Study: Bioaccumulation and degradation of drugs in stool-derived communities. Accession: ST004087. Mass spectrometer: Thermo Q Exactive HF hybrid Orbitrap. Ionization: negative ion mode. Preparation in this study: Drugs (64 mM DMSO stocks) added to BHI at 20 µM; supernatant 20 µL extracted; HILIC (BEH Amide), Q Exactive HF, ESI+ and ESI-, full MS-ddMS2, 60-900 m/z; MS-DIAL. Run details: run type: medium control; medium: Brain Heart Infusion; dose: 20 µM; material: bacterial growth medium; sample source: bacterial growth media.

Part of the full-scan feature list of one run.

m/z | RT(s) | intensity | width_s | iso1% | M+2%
306.120 | 96 | 1.4e5 | 13 | - | -
177.022 | 97 | 8.5e5 | 7 | - | -
61.987 | 97 | 8.2e5 | 13 | - | -
239.077 | 97 | 6.7e5 | 3 | - | -
107.035 | 97 | 2.5e5 | 5 | - | -
147.026 | 97 | 2.4e5 | 4 | - | -
204.993 | 97 | 1.3e5 | 19 | - | -
348.076 | 97 | 1.3e5 | 2 | - | -
247.063 | 97 | 1.0e6 | 3 | - | -
101.024 | 97 | 7.7e5 | 5 | - | -
236.056 | 97 | 7.4e5 | 5 | 15 | -
188.056 | 97 | 7.1e5 | 12 | - | -
94.994 | 97 | 5.8e5 | 36 | - | -
197.042 | 97 | 3.7e5 | 4 | - | -
233.028 | 97 | 3.3e5 | 5 | - | -
478.186 | 97 | 3.1e5 | 3 | - | -
470.160 | 97 | 2.8e5 | 4 | - | -
253.093 | 97 | 2.7e5 | 3 | - | -
261.079 | 97 | 2.6e5 | 4 | - | -
246.067 | 97 | 2.5e5 | 2 | - | -
189.040 | 97 | 2.2e5 | 5 | - | -
263.104 | 97 | 2.0e5 | 8 | - | -
457.231 | 97 | 1.9e5 | 8 | - | -
155.011 | 97 | 1.8e5 | 2 | - | -
168.066 | 97 | 1.6e5 | 5 | - | -
134.484 | 97 | 1.6e5 | 4 | - | -
260.970 | 97 | 1.5e5 | 4 | - | -
325.081 | 97 | 1.5e5 | 6 | - | -
80.964 | 97 | 1.5e5 | 8 | - | -
313.032 | 97 | 1.4e5 | 12 | - | -
653.353 | 97 | 1.3e5 | 3 | - | -
269.006 | 97 | 1.3e5 | 5 | - | -
254.089 | 97 | 9.8e5 | 4 | - | -
393.134 | 97 | 7.3e5 | 4 | 22 | -
218.960 | 97 | 6.0e5 | 5 | - | -
129.019 | 97 | 5.4e5 | 9 | - | -
222.063 | 97 | 5.0e5 | 4 | - | -
268.105 | 97 | 4.2e5 | 5 | - | -
414.188 | 97 | 4.0e5 | 5 | 22 | -
191.001 | 97 | 3.7e5 | 5 | - | -
389.168 | 97 | 3.6e5 | 4 | - | -
181.017 | 97 | 2.8e5 | 6 | - | -
313.131 | 97 | 2.8e5 | 5 | - | -
187.022 | 97 | 2.7e5 | 5 | - | -
364.146 | 97 | 2.7e5 | 4 | - | -
446.215 | 97 | 2.7e5 | 3 | - | -
383.144 | 97 | 2.2e5 | 4 | - | -
522.177 | 97 | 2.1e5 | 3 | - | -
286.061 | 97 | 1.8e5 | 2 | - | -
347.146 | 97 | 1.8e5 | 4 | - | -
133.611 | 97 | 1.7e5 | 5 | - | -
292.997 | 97 | 1.6e5 | 3 | - | -
461.086 | 97 | 1.5e5 | 5 | - | -
257.005 | 97 | 1.5e5 | 10 | - | -
172.020 | 97 | 1.5e5 | 5 | - | -
240.070 | 97 | 1.3e5 | 5 | - | -
437.123 | 97 | 1.3e5 | 2 | - | -
621.326 | 97 | 1.3e5 | 5 | - | -
160.061 | 98 | 7.8e5 | 6 | - | -
362.149 | 98 | 6.4e5 | 6 | - | -
112.962 | 98 | 3.3e5 | 13 | - | -
614.287 | 98 | 2.3e5 | 4 | - | -
402.188 | 98 | 1.7e5 | 5 | - | -
73.029 | 98 | 1.5e5 | 3 | - | -
336.042 | 98 | 1.4e5 | 5 | - | -
359.136 | 98 | 1.4e5 | 4 | - | -
180.052 | 98 | 4.7e5 | 4 | - | -
170.023 | 98 | 4.3e5 | 5 | - | -
376.174 | 98 | 3.8e5 | 3 | - | -
174.022 | 98 | 1.6e5 | 5 | - | -
460.230 | 98 | 1.5e5 | 10 | - | -
419.150 | 98 | 1.4e5 | 5 | - | -
277.096 | 99 | 1.0e6 | 8 | - | -
60.279 | 99 | 6.2e5 | 6 | - | -
242.117 | 99 | 4.6e5 | 6 | - | -
372.160 | 99 | 4.4e5 | 4 | - | -
279.093 | 99 | 4.0e5 | 7 | - | -
779.293 | 99 | 2.8e5 | 2 | - | -
139.006 | 99 | 2.0e5 | 3 | - | -
257.114 | 99 | 1.9e5 | 12 | - | -
527.182 | 99 | 1.7e5 | 3 | - | -
120.814 | 99 | 1.3e5 | 5 | - | -
197.129 | 99 | 1.1e6 | 7 | 12 | -
469.230 | 99 | 7.7e5 | 4 | 30 | -
60.280 | 99 | 6.5e5 | 5 | - | -
285.055 | 99 | 4.2e5 | 5 | - | -
505.229 | 99 | 3.8e5 | 5 | 35 | -
387.050 | 99 | 3.7e5 | 5 | - | -
249.043 | 99 | 3.6e5 | 5 | - | -
140.035 | 99 | 3.5e5 | 7 | - | -
339.096 | 99 | 2.6e5 | 5 | - | -
309.107 | 99 | 2.4e5 | 11 | - | -
120.811 | 99 | 1.8e5 | 4 | - | -
413.026 | 99 | 1.4e5 | 4 | - | -
111.019 | 99 | 4.9e5 | 4 | - | -
374.172 | 99 | 3.4e5 | 5 | - | -
167.055 | 99 | 3.3e5 | 5 | - | -
395.077 | 99 | 2.3e5 | 2 | - | -
616.299 | 99 | 2.1e5 | 2 | - | -
224.005 | 99 | 2.0e5 | 4 | - | -
403.172 | 99 | 1.8e5 | 8 | - | -
358.162 | 99 | 1.6e5 | 3 | - | -
137.024 | 99 | 1.6e5 | 40 | - | -
230.078 | 99 | 1.3e5 | 3 | - | -
175.002 | 99 | 1.3e5 | 6 | - | -
220.098 | 100 | 3.3e5 | 6 | - | -
276.001 | 100 | 1.3e5 | 3 | - | -
484.988 | 100 | 1.5e5 | 3 | - | -
373.089 | 101 | 3.0e5 | 4 | - | -
237.007 | 101 | 2.0e5 | 6 | - | -
82.029 | 101 | 1.4e5 | 4 | - | -
404.131 | 101 | 3.3e5 | 4 | - | -
437.241 | 101 | 1.9e5 | 11 | - | -
302.561 | 101 | 1.7e5 | 4 | - | -
200.092 | 101 | 1.7e5 | 7 | - | -
421.068 | 101 | 1.6e5 | 3 | - | -
285.018 | 101 | 1.5e5 | 8 | - | -
188.933 | 101 | 1.5e5 | 9 | - | -
71.013 | 101 | 1.2e5 | 3 | - | -
342.987 | 102 | 1.1e6 | 3 | 15 | -
495.118 | 102 | 8.8e5 | 3 | 26 | -
333.094 | 102 | 6.8e5 | 4 | - | -
339.065 | 102 | 6.4e5 | 4 | - | -
518.226 | 102 | 4.1e5 | 4 | - | -
208.061 | 102 | 4.1e5 | 8 | - | -
379.082 | 102 | 3.9e5 | 3 | - | -
311.050 | 102 | 3.7e5 | 3 | - | -
471.173 | 102 | 3.5e5 | 3 | - | -
494.121 | 102 | 2.6e5 | 3 | - | -
299.034 | 102 | 2.6e5 | 6 | - | -
273.109 | 102 | 2.6e5 | 11 | - | -
416.131 | 102 | 2.5e5 | 5 | - | -
389.062 | 102 | 2.1e5 | 4 | - | -
487.133 | 102 | 1.9e5 | 3 | - | -
234.956 | 102 | 1.9e5 | 3 | - | -
121.297 | 102 | 1.9e5 | 4 | - | -
529.125 | 102 | 1.8e5 | 4 | - | -
468.075 | 102 | 1.7e5 | 4 | - | -
475.103 | 102 | 1.6e5 | 2 | - | -
472.103 | 102 | 1.6e5 | 4 | - | -
383.991 | 102 | 1.5e5 | 4 | - | -
153.030 | 102 | 1.4e5 | 5 | - | -
110.024 | 102 | 8.4e5 | 4 | - | -
60.766 | 102 | 7.3e5 | 4 | - | -
200.056 | 102 | 6.1e5 | 5 | - | -
244.059 | 102 | 5.9e5 | 5 | - | -
60.765 | 102 | 5.4e5 | 4 | - | -
72.268 | 102 | 5.0e5 | 4 | - | -
72.266 | 102 | 4.2e5 | 4 | - | -
459.174 | 102 | 3.7e5 | 3 | - | -
327.024 | 102 | 3.4e5 | 4 | - | -
388.993 | 102 | 3.3e5 | 3 | - | -
381.061 | 102 | 3.1e5 | 5 | - | -
152.035 | 102 | 3.1e5 | 5 | - | -
413.183 | 102 | 2.5e5 | 4 | - | -
421.093 | 102 | 2.3e5 | 4 | - | -
542.226 | 102 | 2.1e5 | 3 | - | -
403.077 | 102 | 1.6e5 | 4 | - | -
145.050 | 102 | 1.2e5 | 6 | - | -
347.073 | 102 | 1.1e6 | 3 | - | -
61.987 | 102 | 7.4e5 | 4 | - | -
452.131 | 102 | 5.5e5 | 4 | - | -
92.024 | 102 | 4.3e5 | 4 | - | -
405.115 | 102 | 4.1e5 | 4 | - | -
341.039 | 102 | 3.8e5 | 3 | - | -
570.242 | 102 | 3.6e5 | 5 | - | -
288.109 | 102 | 2.8e5 | 7 | - | -
192.023 | 102 | 2.4e5 | 9 | - | -
371.071 | 102 | 2.3e5 | 4 | - | -
252.088 | 102 | 1.9e5 | 14 | - | -
344.073 | 102 | 1.8e5 | 6 | - | -
344.183 | 102 | 1.6e5 | 4 | - | -
181.036 | 102 | 1.5e5 | 3 | - | -
89.263 | 102 | 1.5e5 | 3 | - | -
89.265 | 102 | 1.3e5 | 3 | - | -
360.998 | 102 | 1.3e5 | 2 | - | -
379.101 | 103 | 1.4e6 | 3 | - | -
518.145 | 103 | 7.9e5 | 3 | - | -
448.158 | 103 | 7.9e5 | 3 | 22 | -
136.028 | 103 | 5.2e5 | 4 | - | -
451.066 | 103 | 4.1e5 | 3 | - | -
273.146 | 103 | 3.1e5 | 8 | - | -
133.078 | 103 | 2.0e5 | 11 | - | -
507.140 | 103 | 1.9e5 | 3 | - | -
504.184 | 103 | 1.8e5 | 3 | - | -
131.071 | 103 | 1.3e5 | 6 | - | -
322.105 | 103 | 8.0e5 | 4 | - | -
245.114 | 103 | 4.5e5 | 4 | - | -
503.200 | 103 | 2.9e5 | 4 | - | -
489.184 | 103 | 2.4e5 | 3 | - | -
385.088 | 103 | 2.3e5 | 4 | - | -
534.294 | 103 | 2.1e5 | 6 | - | -
517.149 | 103 | 2.0e5 | 2 | - | -
381.019 | 103 | 1.4e5 | 6 | - | -
296.125 | 103 | 1.4e5 | 2 | - | -
290.034 | 103 | 1.4e5 | 11 | - | -
386.132 | 104 | 9.7e5 | 3 | 17 | -
567.196 | 104 | 8.5e5 | 3 | 29 | -
244.082 | 104 | 7.8e5 | 5 | - | -
260.114 | 104 | 7.3e5 | 4 | - | -
